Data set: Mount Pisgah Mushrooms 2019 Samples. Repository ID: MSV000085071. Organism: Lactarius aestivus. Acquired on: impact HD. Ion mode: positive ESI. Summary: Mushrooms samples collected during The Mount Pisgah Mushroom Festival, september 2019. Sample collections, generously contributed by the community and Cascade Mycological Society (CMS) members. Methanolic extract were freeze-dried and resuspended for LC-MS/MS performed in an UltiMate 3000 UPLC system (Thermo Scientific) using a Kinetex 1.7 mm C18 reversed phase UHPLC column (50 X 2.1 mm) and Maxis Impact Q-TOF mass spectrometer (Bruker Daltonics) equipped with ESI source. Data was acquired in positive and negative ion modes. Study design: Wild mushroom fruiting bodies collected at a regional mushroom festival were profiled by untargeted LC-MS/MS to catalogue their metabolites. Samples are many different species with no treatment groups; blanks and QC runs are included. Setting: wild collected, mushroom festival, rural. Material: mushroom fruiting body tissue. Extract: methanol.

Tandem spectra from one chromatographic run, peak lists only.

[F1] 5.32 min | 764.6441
peak_mz:
184.0543 484.3958 498.3815 500.3903 501.3971 502.4093 503.4044 575.5031 576.5068 577.5115 578.5275 675.5449 761.6072 764.6479
height:
0.07 0.07 0.10 0.17 0.06 0.11 0.08 0.07 0.16 0.11 0.08 0.06 0.11 1.00

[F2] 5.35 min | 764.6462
peak_mz:
176.0473 184.0543 236.1317 247.1910 498.3807 499.3741 500.3912 502.4092 576.5086 577.5133 674.5458 761.6016 762.6154 764.6411
height:
0.05 0.08 0.13 0.05 0.10 0.06 0.18 0.13 0.16 0.19 0.07 0.07 0.08 1.00

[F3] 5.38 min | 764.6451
peak_mz:
144.0777 184.0540 236.1349 484.3936 498.3783 500.3913 501.3934 502.4063 503.4059 576.5013 577.5115 674.5432 762.6238 764.6432
height:
0.08 0.18 0.09 0.07 0.08 0.18 0.11 0.24 0.07 0.13 0.15 0.07 0.10 1.00

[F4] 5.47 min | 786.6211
peak_mz:
184.0535 185.0590 207.9809 505.3545 528.4221 570.3914 603.5328 697.5543 699.5557 700.5579 701.5790 712.5855 786.6218
height:
1.00 0.11 0.06 0.06 0.08 0.06 0.10 0.07 0.82 0.36 0.06 0.17 0.49

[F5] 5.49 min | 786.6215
peak_mz:
184.0548 236.1363 471.2056 531.4138 601.5135 603.5302 685.4547 699.4776 699.5505 700.5575 712.5908 713.5962 784.6052 786.6257
height:
1.00 0.07 0.06 0.05 0.11 0.11 0.07 0.07 0.42 0.26 0.18 0.05 0.17 0.48

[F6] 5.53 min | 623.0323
peak_mz:
289.9319 311.9391 331.9437 351.9528 393.9643 413.9719 415.9650 455.9832 475.9886 477.9854 540.0040 541.0062 558.0142 623.0317
height:
0.05 0.04 0.10 0.09 0.23 0.13 0.13 0.15 0.16 0.32 0.87 0.12 0.29 1.00

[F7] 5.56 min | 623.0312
peak_mz:
289.9300 331.9445 351.9523 393.9637 413.9713 415.9659 455.9832 457.9782 475.9895 477.9861 540.0033 541.0029 558.0145 623.0315
height:
0.04 0.10 0.09 0.22 0.11 0.12 0.19 0.07 0.21 0.34 0.90 0.11 0.29 1.00

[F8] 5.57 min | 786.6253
peak_mz:
184.0547 185.0573 207.9821 498.3781 576.5084 604.5309 697.5375 699.5528 700.5632 701.5624 712.5875 783.5021 784.5958 786.6229
height:
1.00 0.07 0.14 0.07 0.07 0.07 0.06 0.59 0.27 0.08 0.14 0.08 0.10 0.37

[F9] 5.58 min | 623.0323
peak_mz:
289.9305 329.9482 331.9443 351.9506 393.9633 413.9704 415.9665 455.9816 475.9892 477.9851 540.0031 541.0077 558.0145 623.0311
height:
0.06 0.05 0.10 0.09 0.20 0.13 0.12 0.17 0.22 0.38 0.95 0.09 0.30 1.00

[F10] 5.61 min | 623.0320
peak_mz:
269.9239 289.9307 331.9442 351.9531 393.9641 413.9685 415.9657 455.9813 475.9906 477.9854 540.0032 541.0092 558.0143 623.0320
height:
0.05 0.06 0.09 0.08 0.18 0.11 0.10 0.17 0.24 0.28 0.93 0.10 0.32 1.00

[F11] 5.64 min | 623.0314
peak_mz:
289.9323 331.9428 351.9483 393.9630 413.9707 415.9657 455.9822 457.9796 475.9910 477.9859 540.0034 541.0090 558.0157 623.0313
height:
0.05 0.08 0.09 0.20 0.12 0.12 0.15 0.05 0.18 0.31 0.85 0.10 0.27 1.00

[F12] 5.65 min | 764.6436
peak_mz:
184.0548 236.1346 482.3777 498.3766 500.3906 501.3992 502.4103 503.4090 576.5040 577.5193 674.5457 761.6068 762.6273 764.6431
height:
0.13 0.13 0.05 0.08 0.15 0.06 0.18 0.05 0.08 0.07 0.04 0.07 0.05 1.00

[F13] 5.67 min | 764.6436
peak_mz:
184.0546 236.1333 482.3778 498.3767 499.3813 500.3925 501.3960 502.4071 503.4138 576.5067 577.5118 761.6010 762.6254 764.6420
height:
0.13 0.11 0.04 0.10 0.04 0.21 0.07 0.18 0.06 0.05 0.04 0.06 0.05 1.00

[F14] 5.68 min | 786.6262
peak_mz:
184.0531 185.0571 207.9817 474.3673 599.4962 603.5344 604.5305 699.5514 700.5582 701.5697 712.5908 713.5999 784.5924 786.6215
height:
1.00 0.06 0.07 0.05 0.05 0.09 0.05 0.58 0.35 0.09 0.09 0.05 0.13 0.67

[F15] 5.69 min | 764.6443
peak_mz:
184.0537 236.1362 482.3814 498.3726 500.3913 501.3930 502.4084 503.4071 576.5061 577.5130 674.5505 761.6107 762.6210 764.6438
height:
0.19 0.16 0.05 0.10 0.24 0.07 0.23 0.10 0.07 0.07 0.06 0.09 0.06 1.00

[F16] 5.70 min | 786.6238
peak_mz:
184.0539 185.0567 207.9815 603.5350 604.5362 697.5359 699.5594 700.5595 701.5648 712.5863 713.5835 750.5871 784.5936 786.6245
height:
1.00 0.08 0.14 0.11 0.06 0.06 0.88 0.39 0.12 0.16 0.08 0.08 0.19 0.72

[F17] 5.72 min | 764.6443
peak_mz:
184.0544 236.1344 484.3954 498.3767 499.3756 500.3900 501.3954 502.4066 503.4149 576.5050 577.5153 761.6071 762.6274 764.6431
height:
0.16 0.17 0.05 0.07 0.07 0.24 0.05 0.28 0.06 0.10 0.08 0.09 0.05 1.00

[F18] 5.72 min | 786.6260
peak_mz:
184.0537 185.0548 207.9775 437.1865 603.5318 604.5414 685.4765 699.5557 700.5644 701.5529 712.5919 713.5901 784.5987 786.6281
height:
1.00 0.07 0.08 0.06 0.08 0.06 0.06 0.73 0.45 0.10 0.13 0.10 0.18 0.71

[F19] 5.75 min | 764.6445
peak_mz:
184.0549 236.1348 482.3777 498.3709 500.3929 501.3982 502.4043 503.4171 576.5037 577.5167 674.5406 761.6061 762.6314 764.6443
height:
0.16 0.14 0.05 0.08 0.11 0.08 0.14 0.06 0.09 0.06 0.05 0.06 0.06 1.00

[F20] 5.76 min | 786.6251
peak_mz:
184.0536 207.9784 419.3041 474.3769 600.5104 603.5250 699.5527 700.5635 701.5720 712.5884 713.5824 714.6039 784.5902 786.6240
height:
1.00 0.10 0.05 0.07 0.05 0.08 0.73 0.38 0.06 0.13 0.05 0.05 0.08 0.51

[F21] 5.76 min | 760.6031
peak_mz:
184.0543 185.0577 236.1348 480.3640 498.3793 500.3961 502.4052 575.5001 576.5024 577.5143 671.5278 673.5395 758.5889 760.6107
height:
1.00 0.09 0.09 0.06 0.13 0.15 0.13 0.35 0.11 0.11 0.06 0.21 0.08 0.27

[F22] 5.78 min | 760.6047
peak_mz:
184.0540 185.0565 236.1354 498.3802 500.3910 502.4056 575.5003 576.5044 577.5167 671.5156 673.5384 674.5401 758.5817 760.6109
height:
1.00 0.08 0.08 0.17 0.14 0.12 0.26 0.15 0.09 0.06 0.18 0.08 0.07 0.23

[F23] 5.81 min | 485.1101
peak_mz:
134.9785 140.0444 184.9589 224.0514 226.0257 283.0276 485.1082
height:
0.05 0.07 0.05 0.06 0.06 0.04 1.00

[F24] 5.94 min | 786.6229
peak_mz:
184.0538 185.0563 207.9808 236.1337 474.3749 528.4224 699.5554 700.5586 701.5582 712.5854 713.5894 750.5837 768.6047 786.6236
height:
1.00 0.04 0.04 0.05 0.07 0.04 0.63 0.30 0.06 0.12 0.07 0.09 0.06 0.52

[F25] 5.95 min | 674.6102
peak_mz:
112.0858 154.9890 184.0540 232.1906 239.2219 301.2495 313.2568 327.2729 329.2837 330.2892 575.5020 576.5023 589.4129 674.6102
height:
0.11 0.06 0.15 0.19 0.08 0.15 0.10 0.07 0.44 0.10 0.31 0.12 0.09 1.00

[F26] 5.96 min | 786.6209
peak_mz:
184.0534 185.0562 474.3730 603.5338 628.4789 699.5552 700.5560 701.5640 712.5880 713.5965 750.5880 768.6016 784.5932 786.6240
height:
1.00 0.08 0.07 0.07 0.06 0.70 0.31 0.07 0.13 0.07 0.06 0.07 0.07 0.56

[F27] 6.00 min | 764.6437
peak_mz:
184.0540 185.0585 236.1335 480.3620 498.3751 499.3818 500.3899 501.3939 502.4059 503.4125 577.5147 761.6055 762.6224 764.6431
height:
0.31 0.05 0.09 0.03 0.11 0.04 0.10 0.03 0.19 0.09 0.04 0.06 0.04 1.00

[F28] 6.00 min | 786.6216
peak_mz:
146.9592 184.0540 185.0559 207.9806 528.4267 603.5287 699.5551 700.5577 701.5567 712.5912 713.5886 784.5895 786.6260
height:
0.05 1.00 0.07 0.05 0.04 0.06 0.61 0.25 0.08 0.11 0.04 0.07 0.46

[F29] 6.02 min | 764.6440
peak_mz:
184.0538 185.0560 236.1338 484.3978 498.3752 499.3804 500.3907 501.3947 502.4086 503.4127 577.5172 674.5403 761.6042 764.6439
height:
0.35 0.05 0.11 0.04 0.12 0.04 0.12 0.04 0.25 0.08 0.04 0.04 0.06 1.00

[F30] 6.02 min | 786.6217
peak_mz:
184.0539 185.0575 207.9812 699.5554 700.5625 701.5650 712.5860 713.6025 784.5933 786.6218
height:
1.00 0.11 0.05 0.54 0.22 0.05 0.11 0.05 0.05 0.37

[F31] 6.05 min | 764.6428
peak_mz:
184.0538 185.0580 236.1337 498.3736 499.3805 500.3920 501.3915 502.4056 503.4086 576.5034 577.5102 761.6009 762.6155 764.6439
height:
0.41 0.05 0.14 0.13 0.04 0.11 0.04 0.22 0.07 0.04 0.04 0.06 0.04 1.00

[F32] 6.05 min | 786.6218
peak_mz:
184.0539 185.0568 699.5566 700.5573 701.5613 712.5853 713.5875 786.6234
height:
1.00 0.08 0.30 0.23 0.05 0.07 0.05 0.35

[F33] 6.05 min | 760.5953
peak_mz:
184.0542 185.0574 236.1353 498.3771 500.3949 502.4080 575.5018 576.5037 673.5410 760.5933
height:
1.00 0.07 0.07 0.08 0.05 0.12 0.12 0.05 0.06 0.11

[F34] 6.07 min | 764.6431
peak_mz:
184.0542 185.0568 236.1338 484.3936 498.3752 499.3799 500.3914 502.4074 503.4100 576.5104 577.5128 761.5997 762.6270 764.6434
height:
0.37 0.05 0.12 0.03 0.09 0.04 0.10 0.26 0.09 0.03 0.05 0.05 0.04 1.00

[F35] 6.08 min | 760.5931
peak_mz:
184.0542 185.0573 236.1351 498.3771 500.3929 502.4060 575.5040 673.5436 760.5989
height:
1.00 0.07 0.05 0.09 0.05 0.15 0.11 0.05 0.10

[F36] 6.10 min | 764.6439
peak_mz:
184.0534 185.0567 236.1338 480.3657 484.3992 498.3750 499.3798 500.3909 502.4081 503.4133 576.5059 577.5130 761.5968 764.6429
height:
0.38 0.10 0.11 0.03 0.06 0.11 0.04 0.11 0.25 0.08 0.03 0.04 0.05 1.00

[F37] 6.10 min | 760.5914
peak_mz:
184.0538 185.0561 236.1344 498.3732 500.3911 502.4062 575.5023 673.5413 760.5988
height:
1.00 0.07 0.07 0.08 0.05 0.12 0.09 0.07 0.11

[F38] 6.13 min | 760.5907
peak_mz:
184.0540 185.0576 236.1349 498.3763 500.3924 502.4094 575.5024 673.5395 760.5947
height:
1.00 0.05 0.07 0.08 0.06 0.16 0.09 0.04 0.08

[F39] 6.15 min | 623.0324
peak_mz:
289.9332 331.9452 351.9537 353.9500 393.9649 413.9698 415.9655 455.9819 475.9886 477.9859 540.0041 541.0055 558.0150 623.0325
height:
0.05 0.09 0.07 0.05 0.20 0.12 0.12 0.14 0.23 0.29 0.83 0.10 0.27 1.00

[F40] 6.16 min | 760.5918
peak_mz:
184.0541 185.0570 498.3749 500.3904 502.4083 575.5004 673.5414 760.5971
height:
1.00 0.06 0.08 0.04 0.15 0.08 0.05 0.08

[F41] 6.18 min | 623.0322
peak_mz:
289.9313 331.9441 351.9510 393.9618 413.9723 415.9666 455.9822 457.9806 475.9890 477.9854 540.0037 541.0029 558.0157 623.0315
height:
0.05 0.11 0.08 0.21 0.11 0.12 0.16 0.09 0.16 0.35 0.93 0.10 0.31 1.00

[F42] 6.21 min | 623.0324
peak_mz:
331.9445 351.9512 393.9629 413.9697 415.9664 455.9842 457.9769 475.9898 477.9838 478.9803 540.0033 541.0071 558.0148 623.0314
height:
0.08 0.07 0.16 0.12 0.14 0.17 0.05 0.21 0.35 0.06 0.92 0.09 0.35 1.00

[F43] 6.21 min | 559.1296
peak_mz:
175.0043 184.9634 223.0473 225.0399 268.9812 356.0595 357.0602 358.0586 559.1292
height:
0.02 0.02 0.02 0.03 0.02 0.02 0.04 0.02 1.00

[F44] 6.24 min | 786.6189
peak_mz:
184.0539 185.0568 699.5543 700.5580 701.5644 712.5902 786.6229
height:
1.00 0.06 0.44 0.22 0.05 0.07 0.35

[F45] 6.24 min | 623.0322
peak_mz:
269.9213 289.9319 331.9414 393.9626 413.9713 415.9666 455.9784 475.9912 477.9865 478.9752 540.0035 541.0067 558.0129 623.0307
height:
0.04 0.06 0.07 0.17 0.10 0.16 0.13 0.17 0.30 0.04 0.85 0.12 0.26 1.00

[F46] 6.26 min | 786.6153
peak_mz:
184.0541 185.0579 699.5547 700.5614 701.5624 712.5855 786.6204
height:
1.00 0.07 0.30 0.15 0.05 0.05 0.23

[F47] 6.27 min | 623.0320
peak_mz:
289.9311 291.9251 331.9432 351.9512 393.9621 413.9684 415.9653 455.9843 475.9908 477.9850 540.0048 541.0076 558.0157 623.0314
height:
0.05 0.04 0.10 0.05 0.15 0.11 0.11 0.19 0.16 0.32 0.90 0.09 0.33 1.00

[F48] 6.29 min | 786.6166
peak_mz:
184.0539 185.0577 699.5559 700.5590 712.5878 786.6210
height:
1.00 0.07 0.26 0.13 0.05 0.25

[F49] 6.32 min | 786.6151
peak_mz:
184.0540 185.0578 699.5555 700.5571 786.6194
height:
1.00 0.06 0.24 0.11 0.20

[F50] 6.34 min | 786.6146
peak_mz:
184.0542 185.0572 699.5558 700.5589 712.5888 786.6212
height:
1.00 0.08 0.24 0.10 0.04 0.23

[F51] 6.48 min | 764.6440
peak_mz:
184.0542 185.0579 236.1344 480.3652 484.3963 498.3747 499.3803 500.3894 502.4075 503.4090 577.5198 761.5986 762.6243 764.6436
height:
0.27 0.05 0.11 0.04 0.05 0.14 0.05 0.05 0.33 0.11 0.02 0.03 0.03 1.00

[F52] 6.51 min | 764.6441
peak_mz:
184.0541 185.0570 236.1345 480.3642 484.3959 498.3756 499.3799 500.3911 502.4076 503.4114 504.4150 761.5960 762.6206 764.6440
height:
0.26 0.05 0.12 0.03 0.05 0.13 0.05 0.05 0.30 0.09 0.02 0.03 0.03 1.00

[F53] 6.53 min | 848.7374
peak_mz:
184.0549 236.1354 437.1881 438.1909 480.3670 498.3732 584.4836 586.4993 587.5092 786.6258 832.7136 845.5732 846.7245 848.7401
height:
0.18 0.08 0.20 0.07 0.06 0.12 0.09 0.29 0.13 0.10 0.09 0.05 0.45 1.00

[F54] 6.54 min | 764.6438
peak_mz:
184.0537 185.0568 236.1341 480.3619 484.3939 498.3759 499.3784 500.3903 502.4076 503.4108 504.4162 761.5945 762.6234 764.6425
height:
0.23 0.04 0.12 0.04 0.05 0.16 0.05 0.05 0.34 0.08 0.02 0.02 0.02 1.00

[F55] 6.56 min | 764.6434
peak_mz:
184.0540 185.0574 236.1345 480.3647 484.3985 498.3764 499.3795 500.3915 502.4070 503.4101 577.5153 761.5973 762.6189 764.6432
height:
0.22 0.04 0.10 0.04 0.04 0.14 0.04 0.05 0.30 0.09 0.02 0.03 0.03 1.00

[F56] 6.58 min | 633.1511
peak_mz:
133.9938 184.0511 236.1364 285.9908 355.0611 357.0574 358.0547 361.0184 474.3808 498.3685 499.3771 630.4730 631.4462 633.1496
height:
0.02 0.02 0.06 0.02 0.04 0.04 0.02 0.02 0.03 0.04 0.03 0.03 0.02 1.00

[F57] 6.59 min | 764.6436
peak_mz:
184.0536 185.0579 236.1346 480.3637 484.3965 498.3747 499.3796 500.3919 502.4073 503.4107 504.4133 577.5148 762.6226 764.6427
height:
0.28 0.05 0.12 0.06 0.04 0.13 0.04 0.06 0.34 0.10 0.02 0.02 0.03 1.00

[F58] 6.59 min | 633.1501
peak_mz:
236.1342 237.1065 268.9837 286.9928 301.0480 355.0620 356.0637 357.0571 361.0178 373.0865 474.3863 498.3732 631.4836 633.1492
height:
0.02 0.01 0.01 0.02 0.02 0.02 0.02 0.03 0.02 0.02 0.02 0.03 0.02 1.00

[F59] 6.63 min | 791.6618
peak_mz:
184.0539 185.0569 186.0579 236.1308 498.3765 500.3943 528.4236 603.5298 700.5589 701.5594 787.6248 788.6304 789.6227 791.6669
height:
1.00 0.15 0.11 0.10 0.22 0.09 0.33 0.10 0.11 0.16 0.08 0.28 0.06 0.68

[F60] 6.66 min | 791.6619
peak_mz:
184.0538 185.0587 186.0595 236.1346 498.3751 499.3752 528.4209 529.4265 603.5342 604.5374 700.5558 701.5645 788.6346 791.6617
height:
1.00 0.23 0.15 0.11 0.20 0.05 0.26 0.08 0.09 0.05 0.10 0.18 0.14 0.77

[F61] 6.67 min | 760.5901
peak_mz:
184.0541 185.0572 236.1335 484.3971 498.3749 500.3879 502.4071 503.4109 575.5033 599.5032 760.5953
height:
1.00 0.06 0.11 0.05 0.15 0.05 0.30 0.06 0.06 0.07 0.08

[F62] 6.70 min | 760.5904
peak_mz:
184.0540 185.0573 236.1343 480.3646 484.3986 498.3753 500.3937 502.4048 503.4084 575.5019 576.5042 599.5038 600.5040 760.5922
height:
1.00 0.05 0.14 0.05 0.05 0.14 0.05 0.35 0.07 0.08 0.04 0.07 0.05 0.10

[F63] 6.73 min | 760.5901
peak_mz:
184.0539 185.0566 236.1331 480.3617 484.3940 498.3761 499.3793 500.3912 502.4061 503.4115 575.5038 599.5056 600.5040 760.5939
height:
1.00 0.05 0.13 0.05 0.05 0.19 0.04 0.06 0.35 0.09 0.06 0.09 0.06 0.10

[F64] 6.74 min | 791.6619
peak_mz:
184.0541 185.0566 186.0570 236.1322 480.3608 498.3763 510.4091 528.4248 529.4279 603.5295 700.5600 701.5587 788.6177 791.6609
height:
1.00 0.14 0.07 0.09 0.06 0.22 0.06 0.36 0.12 0.11 0.08 0.06 0.15 0.75

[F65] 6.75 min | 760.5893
peak_mz:
184.0537 185.0574 236.1336 480.3654 484.3981 498.3770 500.3950 502.4071 503.4088 575.5020 599.5018 600.5065 760.5970
height:
1.00 0.07 0.14 0.06 0.05 0.17 0.05 0.41 0.08 0.07 0.08 0.05 0.10

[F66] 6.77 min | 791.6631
peak_mz:
184.0539 185.0573 186.0584 236.1340 480.3651 498.3736 499.3837 528.4239 529.4293 603.5284 700.5482 701.5612 788.6306 791.6627
height:
1.00 0.21 0.12 0.17 0.12 0.24 0.06 0.48 0.15 0.11 0.06 0.12 0.20 0.92

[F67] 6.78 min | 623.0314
peak_mz:
331.9439 351.9518 373.9520 393.9611 413.9701 415.9655 455.9838 457.9796 475.9908 477.9862 540.0039 541.0032 558.0134 623.0322
height:
0.12 0.07 0.06 0.19 0.12 0.13 0.17 0.07 0.17 0.36 0.85 0.07 0.32 1.00

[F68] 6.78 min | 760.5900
peak_mz:
184.0537 185.0577 236.1340 480.3643 484.3961 498.3766 500.3937 502.4073 503.4095 575.5028 599.5028 600.5065 760.5960
height:
1.00 0.05 0.09 0.04 0.04 0.15 0.05 0.31 0.07 0.08 0.08 0.05 0.07

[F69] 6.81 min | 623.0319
peak_mz:
289.9311 331.9433 351.9490 393.9627 413.9718 415.9666 455.9812 457.9782 475.9871 477.9851 540.0032 541.0098 558.0136 623.0320
height:
0.05 0.08 0.06 0.15 0.09 0.11 0.15 0.05 0.14 0.31 0.83 0.08 0.25 1.00

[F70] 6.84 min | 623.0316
peak_mz:
289.9318 331.9428 351.9507 393.9630 395.9565 413.9690 415.9679 455.9824 475.9904 477.9857 540.0040 541.0021 558.0154 623.0316
height:
0.06 0.06 0.06 0.18 0.05 0.12 0.08 0.17 0.21 0.36 0.86 0.08 0.27 1.00

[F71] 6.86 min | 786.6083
peak_mz:
184.0537 185.0580 699.5560 786.6148
height:
1.00 0.08 0.07 0.12

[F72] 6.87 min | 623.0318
peak_mz:
289.9317 331.9430 351.9505 393.9638 413.9713 415.9656 455.9808 457.9775 475.9872 477.9854 540.0038 541.0051 558.0154 623.0305
height:
0.06 0.07 0.06 0.13 0.09 0.10 0.12 0.05 0.18 0.27 0.76 0.09 0.28 1.00

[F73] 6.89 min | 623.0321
peak_mz:
331.9471 351.9505 353.9503 393.9633 413.9723 415.9638 455.9846 475.9909 477.9848 540.0025 541.0052 558.0124 623.0303
height:
0.04 0.08 0.04 0.18 0.14 0.12 0.12 0.15 0.31 0.80 0.12 0.26 1.00

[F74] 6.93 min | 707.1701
peak_mz:
135.0964 300.0450 337.2690 342.0096 355.0579 356.0569 357.0588 359.0204 430.0861 431.0776 447.1081 613.4838 705.4700 707.1699
height:
0.01 0.02 0.01 0.01 0.03 0.04 0.02 0.01 0.01 0.01 0.01 0.02 0.02 1.00

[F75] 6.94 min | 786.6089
peak_mz:
184.0540 185.0568 699.5551 786.6127
height:
1.00 0.07 0.07 0.11

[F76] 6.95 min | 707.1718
peak_mz:
85.0724 184.0533 208.0999 225.0428 286.0021 355.0664 431.0786 462.2019 551.3388 598.4841 643.9973 705.4305 705.5035 707.1689
height:
0.02 0.03 0.02 0.02 0.02 0.03 0.02 0.02 0.02 0.02 0.03 0.02 0.03 1.00

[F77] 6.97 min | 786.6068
peak_mz:
184.0539 185.0578 699.5541 786.6132
height:
1.00 0.07 0.08 0.11

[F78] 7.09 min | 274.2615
peak_mz:
88.0476 106.0579 205.0854 212.2200 256.2476 272.2809 274.2592
height:
0.06 0.09 0.04 0.05 0.15 0.06 1.00

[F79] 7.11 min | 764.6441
peak_mz:
184.0546 191.9837 236.1336 480.3623 484.3978 498.3760 499.3781 500.3904 502.4075 503.4127 576.5063 577.5197 762.6237 764.6443
height:
0.12 0.03 0.10 0.02 0.04 0.14 0.04 0.05 0.30 0.09 0.03 0.02 0.05 1.00

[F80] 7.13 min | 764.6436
peak_mz:
184.0537 191.9843 236.1329 480.3636 484.3953 498.3759 499.3736 500.3930 502.4062 503.4107 575.5046 761.6058 762.6272 764.6434
height:
0.17 0.03 0.13 0.05 0.04 0.17 0.05 0.05 0.33 0.11 0.03 0.03 0.05 1.00

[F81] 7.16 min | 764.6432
peak_mz:
184.0535 191.9842 236.1338 480.3663 484.4002 498.3757 499.3789 500.3911 502.4070 503.4109 577.5172 761.6041 762.6247 764.6431
height:
0.16 0.03 0.12 0.03 0.04 0.15 0.03 0.06 0.35 0.11 0.03 0.03 0.05 1.00

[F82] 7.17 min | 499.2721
peak_mz:
181.0635 195.0774 202.0253 236.1337 497.2729 497.3502 499.2709
height:
0.09 0.05 0.05 0.16 0.14 0.06 1.00

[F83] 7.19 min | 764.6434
peak_mz:
184.0541 185.0574 191.9828 236.1345 480.3644 484.3951 498.3770 499.3757 500.3852 502.4072 503.4084 761.5988 762.6302 764.6437
height:
0.10 0.03 0.03 0.11 0.03 0.04 0.12 0.03 0.05 0.29 0.09 0.02 0.04 1.00

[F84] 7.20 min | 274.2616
peak_mz:
100.0487 106.0594 141.0486 218.0880 230.1200 256.2490 274.2597
height:
0.05 0.17 0.06 0.06 0.09 0.18 1.00

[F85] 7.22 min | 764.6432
peak_mz:
184.0536 191.9863 236.1335 480.3630 484.3928 498.3766 499.3805 500.3922 502.4068 503.4127 575.5043 761.5593 762.6207 764.6440
height:
0.14 0.04 0.10 0.04 0.04 0.11 0.04 0.06 0.29 0.11 0.03 0.04 0.05 1.00

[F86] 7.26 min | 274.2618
peak_mz:
88.0483 106.0594 218.0915 230.1199 254.2318 256.2484 257.2537 274.2599
height:
0.14 0.14 0.05 0.07 0.08 0.12 0.06 1.00

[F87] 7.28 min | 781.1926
peak_mz:
184.0538 206.0016 223.0484 299.0511 355.0659 356.0638 357.0592 361.0234 599.5089 699.5534 723.4944 778.6652 779.5089 781.1891
height:
0.64 0.10 0.04 0.04 0.07 0.06 0.10 0.04 0.03 0.05 0.04 0.04 0.03 1.00

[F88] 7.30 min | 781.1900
peak_mz:
146.9575 184.0530 206.0026 207.9790 284.9995 299.0508 355.0620 356.0593 357.0595 575.5038 599.5075 699.5535 778.6586 781.1901
height:
0.05 0.41 0.08 0.05 0.04 0.05 0.06 0.04 0.06 0.03 0.04 0.04 0.04 1.00

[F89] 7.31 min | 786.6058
peak_mz:
184.0536 185.0577 699.5541 783.1897 784.1879 786.6137
height:
1.00 0.06 0.06 0.18 0.12 0.10

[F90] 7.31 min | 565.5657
peak_mz:
281.2827 282.2667 283.2676 299.2933 300.2974 309.3125 310.2999 311.3030 327.3258 328.3315 565.5635
height:
0.21 0.92 0.18 0.23 0.05 0.14 1.00 0.14 0.18 0.06 0.08

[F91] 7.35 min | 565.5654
peak_mz:
281.2818 282.2668 283.2687 299.2935 300.2985 309.3148 310.2996 311.3029 327.3266 328.3317 565.5626
height:
0.19 1.00 0.18 0.20 0.05 0.17 0.91 0.28 0.21 0.06 0.06
